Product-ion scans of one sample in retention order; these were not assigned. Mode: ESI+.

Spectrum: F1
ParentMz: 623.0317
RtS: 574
#Ion m/z,Height
289.946,0.07
290.930,0.08
331.948,0.11
351.961,0.10
352.948,0.07
393.970,0.23
413.976,0.12
415.974,0.13
455.988,0.27
475.992,0.28
477.989,0.34
478.990,0.08
540.007,1.00
541.001,0.10
558.015,0.35
620.708,0.37
621.504,0.08
623.032,0.86
$$$$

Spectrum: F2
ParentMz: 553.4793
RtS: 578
#Ion m/z,Height
256.130,0.01
267.269,0.01
268.267,0.01
284.328,0.01
296.330,0.07
297.336,0.01
300.324,0.01
357.398,0.01
385.291,0.01
534.604,0.01
535.593,0.01
550.519,0.01
550.592,0.13
551.460,0.02
551.595,0.12
553.479,1.00
$$$$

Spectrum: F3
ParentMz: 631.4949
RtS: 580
#Ion m/z,Height
362.186,0.05
418.249,0.20
419.249,0.05
420.255,0.02
474.312,1.00
475.314,0.31
476.322,0.05
530.374,0.63
531.376,0.23
532.382,0.04
586.437,0.37
587.443,0.19
588.443,0.03
631.493,0.03
$$$$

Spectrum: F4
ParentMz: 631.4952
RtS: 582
#Ion m/z,Height
139.075,0.02
319.215,0.03
342.215,0.03
362.183,0.03
418.251,0.22
419.255,0.04
474.311,1.00
475.317,0.30
476.318,0.04
530.377,0.54
531.376,0.20
532.380,0.03
586.436,0.36
587.440,0.10
588.455,0.02
629.410,0.02
629.480,0.04
629.551,0.05
$$$$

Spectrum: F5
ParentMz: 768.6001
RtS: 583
#Ion m/z,Height
236.149,0.78
456.371,0.15
474.376,1.00
475.380,0.38
494.349,0.11
512.358,0.27
513.361,0.10
628.479,0.09
639.498,0.09
640.478,0.56
641.481,0.13
734.594,0.77
735.592,0.28
736.597,0.09
750.586,0.64
751.589,0.38
752.594,0.09
768.604,0.11
$$$$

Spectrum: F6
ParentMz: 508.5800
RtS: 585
#Ion m/z,Height
200.202,0.01
256.298,0.03
257.294,0.01
272.297,0.01
282.284,0.01
284.331,0.03
285.339,0.01
300.323,0.01
316.302,0.01
338.377,0.01
341.269,0.01
342.267,0.01
356.383,0.01
492.546,0.01
505.334,0.01
506.569,0.01
508.580,1.00
$$$$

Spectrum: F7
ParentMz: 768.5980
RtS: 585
#Ion m/z,Height
236.150,0.67
237.157,0.10
402.249,0.09
456.366,0.16
457.367,0.09
474.378,1.00
475.380,0.27
494.345,0.14
512.357,0.31
528.391,0.13
640.479,0.65
641.479,0.25
734.594,0.61
735.599,0.33
736.603,0.10
750.588,0.69
751.592,0.32
768.603,0.10
$$$$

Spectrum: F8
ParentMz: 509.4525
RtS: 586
#Ion m/z,Height
228.218,0.01
254.291,0.01
256.303,0.01
272.292,0.01
283.261,0.01
284.332,0.03
285.346,0.01
338.376,0.01
340.386,0.01
341.269,0.02
490.525,0.01
509.453,1.00
$$$$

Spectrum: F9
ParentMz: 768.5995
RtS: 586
#Ion m/z,Height
144.104,0.08
236.151,0.44
402.244,0.06
456.371,0.19
457.369,0.06
474.378,1.00
475.381,0.30
494.348,0.09
512.358,0.22
513.353,0.08
640.479,0.53
641.479,0.16
734.593,0.56
735.594,0.36
750.589,0.63
751.590,0.37
752.584,0.09
768.600,0.10
$$$$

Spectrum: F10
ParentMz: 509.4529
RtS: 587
#Ion m/z,Height
256.300,0.02
257.302,0.01
272.287,0.01
282.315,0.01
284.343,0.02
300.325,0.01
340.394,0.01
341.264,0.03
357.389,0.01
506.574,0.01
509.452,1.00
$$$$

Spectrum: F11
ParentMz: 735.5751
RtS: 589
#Ion m/z,Height
95.095,0.01
184.075,0.01
236.154,0.02
307.266,0.02
308.264,0.01
456.385,0.01
472.361,0.01
474.376,0.06
475.382,0.02
478.351,0.01
480.365,0.01
497.361,0.01
498.374,0.01
511.275,0.01
623.392,0.01
732.593,0.01
733.584,0.01
735.573,1.00
$$$$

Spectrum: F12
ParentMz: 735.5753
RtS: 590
#Ion m/z,Height
162.111,0.01
173.128,0.01
184.070,0.02
236.153,0.06
291.155,0.01
308.262,0.02
456.338,0.01
472.357,0.02
474.377,0.09
475.389,0.03
480.363,0.02
481.372,0.01
496.365,0.03
498.371,0.02
638.398,0.01
732.577,0.02
733.658,0.02
735.574,1.00
$$$$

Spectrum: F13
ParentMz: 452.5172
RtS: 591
#Ion m/z,Height
103.046,0.02
198.218,0.01
199.138,0.01
200.242,0.04
268.292,0.01
282.316,0.02
296.294,0.02
297.300,0.01
300.325,0.12
301.319,0.02
312.356,0.02
338.384,0.02
339.368,0.01
356.387,0.04
385.386,0.01
434.387,0.02
435.393,0.02
452.517,1.00
$$$$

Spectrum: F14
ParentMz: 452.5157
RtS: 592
#Ion m/z,Height
131.082,0.01
200.104,0.01
200.240,0.01
201.239,0.01
228.260,0.02
282.305,0.01
284.325,0.01
300.324,0.10
306.240,0.01
311.305,0.01
356.393,0.01
380.379,0.01
434.380,0.02
434.437,0.01
435.378,0.02
436.459,0.01
450.370,0.01
452.516,1.00
$$$$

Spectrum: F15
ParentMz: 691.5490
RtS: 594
#Ion m/z,Height
307.261,0.01
597.492,0.01
617.370,0.01
688.459,0.01
689.570,0.01
691.548,1.00
$$$$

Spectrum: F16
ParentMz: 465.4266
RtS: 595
#Ion m/z,Height
109.102,0.01
121.104,0.01
123.087,0.01
137.120,0.01
212.235,0.01
256.288,0.01
268.294,0.01
282.316,0.01
296.329,0.01
297.252,0.01
324.359,0.01
338.375,0.08
340.391,0.02
356.385,0.07
450.509,0.01
463.188,0.01
463.429,0.01
465.426,1.00
$$$$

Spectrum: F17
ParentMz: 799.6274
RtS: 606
#Ion m/z,Height
123.125,0.03
133.104,0.03
175.148,0.03
177.117,0.02
184.074,0.05
195.006,0.04
199.170,0.04
262.250,0.04
283.253,0.05
314.307,0.02
489.310,0.02
502.402,0.03
503.388,0.03
521.338,0.03
673.466,0.04
797.636,0.02
797.674,0.02
799.632,1.00
$$$$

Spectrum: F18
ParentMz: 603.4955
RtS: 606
#Ion m/z,Height
117.107,0.01
125.099,0.01
161.130,0.01
177.055,0.01
191.159,0.01
207.075,0.01
207.103,0.03
208.107,0.01
210.148,0.01
267.266,0.01
269.243,0.02
323.328,0.02
347.182,0.01
377.306,0.01
435.309,0.01
601.336,0.01
601.484,0.05
603.496,1.00
$$$$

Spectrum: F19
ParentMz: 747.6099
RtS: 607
#Ion m/z,Height
109.105,0.07
236.149,0.11
283.264,0.06
335.218,0.09
431.269,0.05
433.312,0.44
434.312,0.25
474.384,0.06
605.543,0.17
606.557,0.05
657.452,0.27
658.453,0.13
659.444,0.05
659.487,0.06
734.588,0.09
745.534,0.09
745.594,0.09
747.607,1.00
$$$$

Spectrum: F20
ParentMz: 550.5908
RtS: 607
#Ion m/z,Height
263.252,0.02
267.271,0.04
268.281,0.03
282.317,0.04
284.332,0.03
285.329,0.02
296.328,0.11
297.332,0.03
298.306,0.03
300.326,0.05
340.384,0.02
356.386,0.02
378.197,0.02
465.511,0.02
534.591,0.04
535.626,0.02
548.585,0.04
550.590,1.00
$$$$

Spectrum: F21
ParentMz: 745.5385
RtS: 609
#Ion m/z,Height
247.131,0.08
317.206,0.06
335.216,0.10
433.306,1.00
434.311,0.30
435.309,0.03
451.315,0.04
492.323,0.12
493.319,0.03
505.330,0.09
506.331,0.03
616.443,0.03
657.448,0.29
658.450,0.11
659.454,0.04
727.531,0.06
728.538,0.03
745.540,0.09
$$$$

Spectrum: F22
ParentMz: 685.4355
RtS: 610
#Ion m/z,Height
685.435,1.00
$$$$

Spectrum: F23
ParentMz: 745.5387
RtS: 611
#Ion m/z,Height
317.206,0.05
335.219,0.13
433.305,1.00
434.313,0.28
435.318,0.05
451.315,0.05
491.315,0.08
492.321,0.18
505.326,0.20
506.331,0.05
519.341,0.10
533.348,0.05
561.387,0.08
616.448,0.34
617.447,0.15
657.449,0.18
685.431,0.06
745.533,0.07
$$$$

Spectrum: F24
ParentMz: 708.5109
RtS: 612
#Ion m/z,Height
283.262,0.02
383.144,0.02
439.201,0.21
440.205,0.04
495.264,0.95
496.267,0.26
497.270,0.05
551.327,1.00
552.332,0.33
553.332,0.06
607.390,0.77
608.394,0.35
609.400,0.06
663.453,0.47
664.456,0.21
665.461,0.04
$$$$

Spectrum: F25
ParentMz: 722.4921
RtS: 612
#Ion m/z,Height
439.201,0.10
495.265,0.50
496.267,0.14
497.268,0.02
551.328,0.46
552.329,0.17
553.337,0.04
607.391,0.35
608.393,0.16
609.396,0.03
663.455,0.15
664.454,0.06
685.435,1.00
686.438,0.05
$$$$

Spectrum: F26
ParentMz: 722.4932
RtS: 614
#Ion m/z,Height
439.202,0.11
440.198,0.02
495.265,0.59
496.267,0.19
497.268,0.03
551.257,0.02
551.327,0.58
552.329,0.24
553.335,0.04
607.389,0.39
608.390,0.18
609.395,0.03
663.456,0.20
664.456,0.08
665.457,0.03
685.435,1.00
686.439,0.06
$$$$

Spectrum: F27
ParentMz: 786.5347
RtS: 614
#Ion m/z,Height
122.102,0.04
123.096,0.14
124.091,1.00
125.088,0.12
126.081,0.03
184.075,0.15
439.198,0.08
495.265,0.27
496.268,0.10
551.329,0.27
552.329,0.10
553.326,0.04
607.390,0.28
608.400,0.06
663.453,0.17
664.461,0.04
782.621,0.06
$$$$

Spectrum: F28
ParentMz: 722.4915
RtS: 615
#Ion m/z,Height
439.201,0.07
495.264,0.48
496.268,0.13
497.269,0.02
551.328,0.45
552.333,0.19
553.333,0.03
607.390,0.32
608.397,0.12
609.395,0.04
663.454,0.16
664.458,0.08
685.435,1.00
686.442,0.06
$$$$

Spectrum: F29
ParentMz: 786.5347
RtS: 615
#Ion m/z,Height
122.100,0.04
123.095,0.10
124.091,1.00
125.087,0.22
184.076,0.17
439.207,0.02
495.267,0.19
496.272,0.10
551.328,0.22
552.335,0.06
607.393,0.24
608.394,0.10
663.453,0.06
664.457,0.07
783.633,0.02
$$$$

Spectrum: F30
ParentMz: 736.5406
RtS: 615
#Ion m/z,Height
236.152,0.70
270.105,0.26
283.259,0.55
284.188,0.25
309.277,0.84
310.266,0.49
351.274,0.26
377.318,0.54
474.378,1.00
476.377,0.31
495.272,0.97
498.380,0.46
551.321,0.75
607.393,0.82
663.459,0.38
724.401,0.25
734.582,0.38
736.541,0.34
$$$$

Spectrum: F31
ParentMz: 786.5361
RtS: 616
#Ion m/z,Height
123.095,0.09
124.091,1.00
125.088,0.12
184.075,0.30
495.260,0.10
496.272,0.04
551.329,0.10
552.333,0.08
607.387,0.11
608.399,0.04
663.450,0.04
664.459,0.03
720.654,0.02
$$$$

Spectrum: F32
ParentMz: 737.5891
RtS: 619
#Ion m/z,Height
162.118,0.02
236.151,0.07
456.364,0.02
457.378,0.02
474.380,0.14
475.380,0.05
476.383,0.02
480.358,0.02
496.359,0.01
497.367,0.03
498.376,0.06
499.374,0.02
499.413,0.02
599.495,0.02
607.381,0.01
734.596,0.09
735.598,0.05
737.591,1.00
$$$$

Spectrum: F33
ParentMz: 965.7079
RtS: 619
#Ion m/z,Height
525.357,0.39
667.446,0.16
669.474,0.19
670.470,0.16
685.468,0.40
697.470,0.26
707.476,0.16
725.493,0.76
726.500,0.23
749.507,0.67
750.494,0.35
819.578,0.43
820.586,0.32
837.580,1.00
838.587,0.44
839.589,0.18
877.612,0.36
965.705,0.17
$$$$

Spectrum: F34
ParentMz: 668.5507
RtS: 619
#Ion m/z,Height
496.214,0.01
496.270,0.03
497.267,0.03
498.274,0.01
553.346,0.02
668.551,1.00
$$$$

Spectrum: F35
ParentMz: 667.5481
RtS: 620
#Ion m/z,Height
283.259,0.01
284.269,0.01
300.326,0.02
309.271,0.01
383.140,0.01
439.202,0.01
440.206,0.02
495.270,0.02
496.271,0.06
497.280,0.01
498.281,0.01
499.346,0.01
551.331,0.01
552.326,0.04
553.316,0.01
554.325,0.01
608.389,0.01
667.549,1.00
$$$$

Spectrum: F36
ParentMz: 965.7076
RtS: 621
#Ion m/z,Height
207.097,0.16
335.222,0.16
525.352,0.21
669.476,0.15
685.478,0.24
707.489,0.26
708.493,0.38
709.507,0.14
725.497,1.00
726.499,0.40
749.493,0.30
819.569,0.27
820.593,0.16
837.581,0.47
838.592,0.23
839.592,0.17
877.626,0.21
965.699,0.29
$$$$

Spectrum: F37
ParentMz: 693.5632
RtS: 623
#Ion m/z,Height
310.278,0.01
338.337,0.01
525.366,0.01
693.562,1.00
$$$$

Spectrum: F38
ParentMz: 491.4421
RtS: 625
#Ion m/z,Height
111.086,0.06
119.072,0.05
139.007,0.05
183.027,0.05
235.125,0.05
336.811,0.05
488.446,0.04
489.312,0.05
491.442,1.00
$$$$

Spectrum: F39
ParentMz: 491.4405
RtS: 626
#Ion m/z,Height
131.007,0.06
138.093,0.04
217.051,0.04
232.087,0.05
270.317,0.07
282.328,0.04
489.326,0.05
491.445,1.00
$$$$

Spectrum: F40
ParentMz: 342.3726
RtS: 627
#Ion m/z,Height
142.153,0.05
156.181,0.06
170.196,0.07
184.220,0.09
198.227,0.07
207.009,0.06
212.247,0.07
240.246,0.06
254.284,0.92
255.288,0.34
272.294,0.83
273.302,0.09
282.323,0.08
283.317,0.05
286.309,0.06
310.344,0.07
340.394,1.00
342.372,0.28
$$$$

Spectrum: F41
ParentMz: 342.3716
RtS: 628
#Ion m/z,Height
128.145,0.05
142.158,0.05
165.129,0.05
170.190,0.07
184.206,0.08
198.226,0.08
212.236,0.07
216.237,0.06
226.259,0.06
254.285,1.00
255.287,0.29
256.294,0.08
272.294,0.60
273.296,0.06
282.320,0.14
310.351,0.10
340.394,0.89
342.375,0.23
$$$$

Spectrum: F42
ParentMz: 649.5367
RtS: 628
#Ion m/z,Height
115.094,0.01
159.104,0.01
253.096,0.01
273.183,0.01
322.354,0.01
328.360,0.01
338.374,0.01
341.390,0.01
356.369,0.01
369.304,0.01
377.226,0.01
441.366,0.01
482.347,0.01
647.295,0.01
647.432,0.01
647.507,0.01
647.555,0.01
649.536,1.00
$$$$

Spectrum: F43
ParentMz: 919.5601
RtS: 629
#Ion m/z,Height
476.244,0.21
477.268,0.22
491.243,0.34
506.274,0.31
535.241,0.26
536.236,0.23
563.258,0.30
578.291,0.86
579.292,0.20
591.260,0.42
592.261,0.20
604.279,0.23
622.284,0.43
623.274,0.22
651.296,0.20
901.551,0.32
902.560,0.36
919.559,1.00
$$$$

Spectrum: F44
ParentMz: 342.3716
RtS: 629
#Ion m/z,Height
128.146,0.08
170.195,0.05
184.211,0.05
212.237,0.05
240.272,0.05
254.283,1.00
255.291,0.14
256.296,0.07
272.295,0.49
273.302,0.04
282.319,0.06
283.327,0.07
296.332,0.04
310.348,0.22
311.347,0.12
340.358,0.06
340.392,0.86
342.373,0.10
$$$$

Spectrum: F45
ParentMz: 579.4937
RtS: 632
#Ion m/z,Height
282.279,0.01
282.300,0.01
284.325,0.01
295.292,0.01
296.328,0.02
300.324,0.07
301.330,0.03
312.374,0.01
324.364,0.01
327.384,0.01
352.390,0.01
353.397,0.01
411.311,0.01
562.632,0.01
576.592,0.01
576.642,0.02
577.657,0.01
579.492,1.00
$$$$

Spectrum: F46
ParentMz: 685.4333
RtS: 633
#Ion m/z,Height
101.079,0.07
197.154,0.05
219.173,0.05
241.222,0.05
251.179,0.05
296.248,0.06
303.073,0.06
337.276,0.07
495.278,0.05
515.374,0.05
615.420,0.06
615.496,0.98
616.501,0.34
617.487,0.06
618.493,0.05
682.553,0.05
685.439,1.00
$$$$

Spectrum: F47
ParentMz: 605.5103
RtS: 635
#Ion m/z,Height
135.122,0.01
195.094,0.01
267.268,0.02
283.262,0.02
284.292,0.01
284.326,0.02
296.330,0.03
310.361,0.01
323.334,0.02
329.236,0.01
352.391,0.02
356.393,0.01
437.333,0.01
590.656,0.01
602.624,0.01
603.394,0.01
603.529,0.01
605.513,1.00
$$$$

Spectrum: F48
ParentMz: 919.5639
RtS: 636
#Ion m/z,Height
476.256,0.06
477.270,0.05
503.247,0.03
515.241,0.03
516.240,0.04
531.245,0.16
532.241,0.05
559.223,0.06
560.238,0.04
591.260,1.00
592.265,0.44
593.266,0.11
609.272,0.06
659.285,0.18
660.273,0.04
677.298,0.35
678.298,0.16
919.556,0.27
$$$$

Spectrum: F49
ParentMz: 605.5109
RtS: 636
#Ion m/z,Height
210.114,0.01
267.264,0.01
268.268,0.01
284.334,0.01
296.329,0.02
323.329,0.01
352.395,0.02
437.323,0.01
603.462,0.01
605.511,1.00
$$$$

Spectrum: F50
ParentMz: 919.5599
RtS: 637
#Ion m/z,Height
476.257,0.05
503.240,0.08
504.209,0.04
531.236,0.12
532.234,0.06
559.238,0.09
573.238,0.03
589.366,0.03
591.261,1.00
592.175,0.03
592.262,0.32
593.265,0.08
659.288,0.09
660.285,0.06
677.304,0.24
678.306,0.13
679.299,0.03
919.569,0.19
$$$$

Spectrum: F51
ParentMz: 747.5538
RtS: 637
#Ion m/z,Height
164.010,0.06
207.100,0.12
277.143,0.04
316.163,0.04
433.309,1.00
434.313,0.27
452.316,0.05
463.290,0.08
474.379,0.05
492.314,0.05
505.347,0.06
599.434,0.05
605.545,0.04
617.420,0.96
618.416,0.40
619.434,0.10
729.602,0.05
747.552,0.22
$$$$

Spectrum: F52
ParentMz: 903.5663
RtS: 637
#Ion m/z,Height
460.222,0.15
461.227,0.09
492.252,0.15
515.247,0.11
519.235,0.17
520.246,1.00
521.249,0.26
548.278,0.11
575.266,0.13
593.279,0.11
606.283,0.78
607.284,0.31
635.282,0.13
636.285,0.09
885.549,0.17
886.562,0.26
887.564,0.14
903.568,0.92
$$$$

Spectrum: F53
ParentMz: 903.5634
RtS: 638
#Ion m/z,Height
460.223,0.24
461.226,0.09
492.251,0.26
493.252,0.08
505.222,0.12
519.236,0.28
520.244,1.00
521.247,0.29
548.277,0.18
575.261,0.13
593.274,0.12
606.280,0.83
607.286,0.31
635.288,0.16
885.554,0.16
886.558,0.23
887.561,0.12
903.563,0.81
$$$$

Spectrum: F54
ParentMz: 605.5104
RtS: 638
#Ion m/z,Height
177.094,0.01
267.268,0.01
283.274,0.01
296.332,0.01
298.347,0.01
323.327,0.01
326.387,0.01
338.337,0.01
352.405,0.01
437.319,0.01
603.441,0.01
605.511,1.00
$$$$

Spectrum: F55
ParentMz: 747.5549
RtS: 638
#Ion m/z,Height
151.042,0.06
171.113,0.06
184.076,0.07
187.105,0.07
207.106,0.09
249.122,0.06
286.194,0.06
333.203,0.08
433.306,1.00
434.310,0.28
446.292,0.08
605.548,0.06
617.420,0.52
618.415,0.17
619.428,0.13
621.422,0.07
745.577,0.13
747.559,0.24
$$$$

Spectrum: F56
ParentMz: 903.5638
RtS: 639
#Ion m/z,Height
460.222,0.18
461.225,0.11
492.249,0.22
493.251,0.09
505.223,0.09
519.239,0.33
520.245,1.00
521.248,0.33
548.275,0.16
575.263,0.13
593.277,0.15
606.282,0.93
607.285,0.34
635.287,0.17
885.552,0.08
886.562,0.25
887.563,0.10
903.565,0.99
$$$$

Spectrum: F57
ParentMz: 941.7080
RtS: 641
#Ion m/z,Height
317.214,0.18
335.216,0.26
541.386,0.19
629.466,0.25
683.492,0.16
684.492,0.26
685.496,0.18
701.492,0.15
713.495,0.17
753.537,0.14
765.529,0.50
766.531,0.27
835.610,0.47
836.621,0.22
853.615,1.00
854.620,0.43
855.638,0.17
941.706,0.27
$$$$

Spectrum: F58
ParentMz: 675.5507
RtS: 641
#Ion m/z,Height
149.097,0.06
159.158,0.05
240.242,0.06
272.296,0.11
279.157,0.05
345.238,0.07
356.384,0.13
357.400,0.06
377.310,0.05
503.349,0.07
550.485,0.06
607.495,0.06
673.542,0.06
675.547,1.00
$$$$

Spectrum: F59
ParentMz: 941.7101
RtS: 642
#Ion m/z,Height
181.050,0.20
317.205,0.19
335.219,0.22
449.286,0.15
461.359,0.20
611.466,0.17
629.471,0.24
683.479,0.18
701.499,0.27
724.507,0.15
741.527,0.17
765.525,0.45
766.534,0.19
835.612,0.35
836.607,0.40
853.617,1.00
854.626,0.41
923.711,0.24
$$$$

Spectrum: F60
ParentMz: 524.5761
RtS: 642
#Ion m/z,Height
212.249,0.09
239.240,0.12
267.270,0.08
268.297,0.45
270.314,0.09
272.289,0.10
296.328,0.46
297.342,0.13
328.356,0.18
336.364,0.12
352.354,0.14
354.371,0.20
356.380,0.10
370.372,0.09
506.566,0.16
522.563,0.59
522.596,0.62
524.572,1.00
$$$$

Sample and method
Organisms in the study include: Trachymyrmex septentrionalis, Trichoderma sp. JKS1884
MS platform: maXis
Run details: treatment: Trichoderma sp. JKS1884; time: day 4; material: fungus garden; extract: dichloromethane:methanol 2:1
Study: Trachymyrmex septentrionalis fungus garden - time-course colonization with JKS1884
